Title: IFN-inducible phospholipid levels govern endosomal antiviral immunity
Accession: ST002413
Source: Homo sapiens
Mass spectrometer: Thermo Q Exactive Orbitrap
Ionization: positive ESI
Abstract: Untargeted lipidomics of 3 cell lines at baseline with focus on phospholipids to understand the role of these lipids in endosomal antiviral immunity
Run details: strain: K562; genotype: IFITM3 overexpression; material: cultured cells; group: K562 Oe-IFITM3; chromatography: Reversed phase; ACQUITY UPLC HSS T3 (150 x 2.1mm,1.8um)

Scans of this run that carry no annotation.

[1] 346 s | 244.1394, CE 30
80.9488 105
98.9757 999
101.0090 342
104.9925 129
116.9863 523
119.0191 747
120.0202 151
128.9540 246
134.9752 121
142.0350 463
160.0457 320
161.0451 126
161.0659 788
162.0424 225
163.0628 132
177.9801 183
179.0762 244
233.2037 140
242.1909 157

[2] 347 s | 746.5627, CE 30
89.0602 999
92.0766 245
133.0859 754
157.1290 208
184.0736 716
205.0145 214
296.1136 225
299.6926 237
401.3701 223
572.5190 258

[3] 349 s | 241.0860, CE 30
59.0500 85
89.0604 48
98.9759 999
102.1282 44
103.0757 86
114.9833 80
116.9861 451
119.0191 49
134.9965 154
137.0298 37
140.0018 162
142.0346 67
157.9739 56
158.0125 215
158.9722 121
160.0452 175
175.9851 156
176.0224 40
176.9828 256
177.0430 34
177.9811 71
178.0549 34

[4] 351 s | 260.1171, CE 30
92.0755 64
92.0802 34
98.9758 999
104.9927 35
114.9826 54
116.9862 403
117.0229 38
132.1384 126
134.9963 140
140.0020 72
153.9663 57
158.0124 127
158.9729 168
159.0329 59
160.0457 78
161.0417 34
175.9850 72
176.0224 135
176.9832 282
177.0432 127
177.9812 40
194.9929 56
223.9818 34

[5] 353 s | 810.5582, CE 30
71.9326 721
89.0604 999
91.0173 595
92.0759 849
313.8285 616
327.9837 689
489.4643 742
578.6311 642

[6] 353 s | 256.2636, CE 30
58.0661 334
81.0703 267
95.0863 361
98.9758 994
116.9864 510
125.8794 263
157.9751 505
158.0123 770
175.9851 999
176.0234 991
176.9822 267
193.9962 336
194.9929 557
256.2621 653

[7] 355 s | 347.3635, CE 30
59.0612 186
104.9928 175
118.1229 999
150.8421 153
226.8294 169
230.2474 773
235.7682 175

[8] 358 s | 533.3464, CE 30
59.0612 638
61.9542 142
80.0337 141
307.1096 496
363.1732 999
504.4789 176

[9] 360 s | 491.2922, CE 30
57.0708 857
58.9865 374
59.0612 935
92.0790 999
265.8223 392
268.0752 381
363.1700 848
369.6857 402
422.0495 425

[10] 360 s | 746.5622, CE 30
60.0551 171
80.9548 186
89.0602 999
92.0757 323
133.0855 281
184.0733 458
278.7632 246
299.7602 195
327.8699 214
349.7853 246
644.2899 207
687.8859 225

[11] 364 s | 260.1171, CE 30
96.0266 31
98.9758 999
99.9791 39
104.9928 56
114.9830 76
116.9862 536
119.0194 52
132.1384 252
134.9964 148
135.9565 37
140.0020 127
146.1537 66
158.0123 188
158.9726 194
160.0453 117
175.0645 33
175.9857 69
176.0229 90
176.9829 259
177.0432 129
258.2780 34

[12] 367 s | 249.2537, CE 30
118.1229 359
132.1384 999
133.1419 83

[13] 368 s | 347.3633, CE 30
59.0612 185
77.9935 155
104.9930 165
118.1231 999
120.9966 146
230.2482 689
327.1343 198

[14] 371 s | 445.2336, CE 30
56.8307 168
59.0613 999
94.9527 180
114.8883 252

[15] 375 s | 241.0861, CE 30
81.0707 46
81.0975 35
92.0780 48
95.0863 33
98.9759 999
101.0089 54
103.0758 139
114.9829 66
116.9862 604
119.0196 42
134.9965 101
135.9562 38
140.0014 160
142.0349 99
143.0698 37
147.9884 35
153.9665 58
157.9749 50
158.0125 180
158.9727 144
160.0457 119
161.0663 72
175.9854 187
176.0229 41
176.9829 206
177.0440 49
177.9799 136
178.0555 46
195.1071 34

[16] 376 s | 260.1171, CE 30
58.0661 32
92.0765 41
98.9758 999
104.9928 32
114.9828 41
116.9861 423
132.1385 147
134.9964 107
135.0325 41
135.9564 48
140.0017 99
146.1527 41
158.0123 108
158.9724 131
159.0330 38
160.0453 79
161.0654 36
175.9856 56
176.0233 80
176.9830 248
177.0183 48
177.0439 105
177.9801 49
178.0559 38
258.2792 41

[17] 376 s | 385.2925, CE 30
57.0711 289
59.0613 942
80.0902 261
92.0782 370
96.9728 346
128.9535 404
207.9430 370
264.1072 341
297.2171 305
383.3301 448
385.2901 999

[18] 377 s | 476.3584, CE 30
59.0612 999
88.1132 465
89.0605 625
92.0771 719
102.0694 507
175.1202 515
313.2723 812
441.3212 632
458.0345 528
461.3052 571

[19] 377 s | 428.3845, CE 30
51.9119 134
59.0613 999
92.9676 150
188.8660 141

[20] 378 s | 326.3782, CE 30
92.0757 131
92.0808 68
159.8811 57
199.9674 56
268.2637 174
311.7384 62
326.3778 999

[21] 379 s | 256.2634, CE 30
58.0661 320
81.0705 298
88.1124 293
98.9759 832
108.9754 280
116.9861 488
143.8842 263
157.9738 330
158.0124 576
175.9858 999
176.0231 832
176.9828 269
194.9933 414
256.2628 702

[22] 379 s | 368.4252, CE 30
57.0706 203
59.0613 276
71.0860 273
102.1282 265
118.1337 162
129.0542 423
292.9428 176
323.1532 180
368.4246 999

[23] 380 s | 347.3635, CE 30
53.9511 125
59.0614 178
92.0773 141
118.1229 999
121.0056 137
136.9381 137
158.8127 159
181.8856 157
230.2481 386
233.0829 132

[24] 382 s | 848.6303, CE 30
89.0604 999
92.0768 485
133.0860 565
382.3884 444

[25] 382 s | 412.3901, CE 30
53.9444 80
59.0613 999
89.0603 139
92.0774 138
128.9533 153
185.8315 102

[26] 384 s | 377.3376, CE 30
59.0612 999
74.8951 171
80.0826 157
89.0606 195
92.0773 182
118.1236 254
161.9747 202
178.0432 211
274.9785 223

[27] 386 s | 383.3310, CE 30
59.0612 999
73.0255 297
88.9101 323
109.1021 317
136.9401 579
299.1924 377
383.3309 611

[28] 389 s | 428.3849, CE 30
59.0613 999
60.0645 50
92.0783 73
181.1829 52
182.9617 67
324.3234 63

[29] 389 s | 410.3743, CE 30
59.0613 999
75.9477 49
89.9467 46
92.0778 62
145.8731 49

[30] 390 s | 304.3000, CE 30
92.0771 355
104.1282 223
104.9925 505
275.9767 234
302.3055 289
304.2990 999
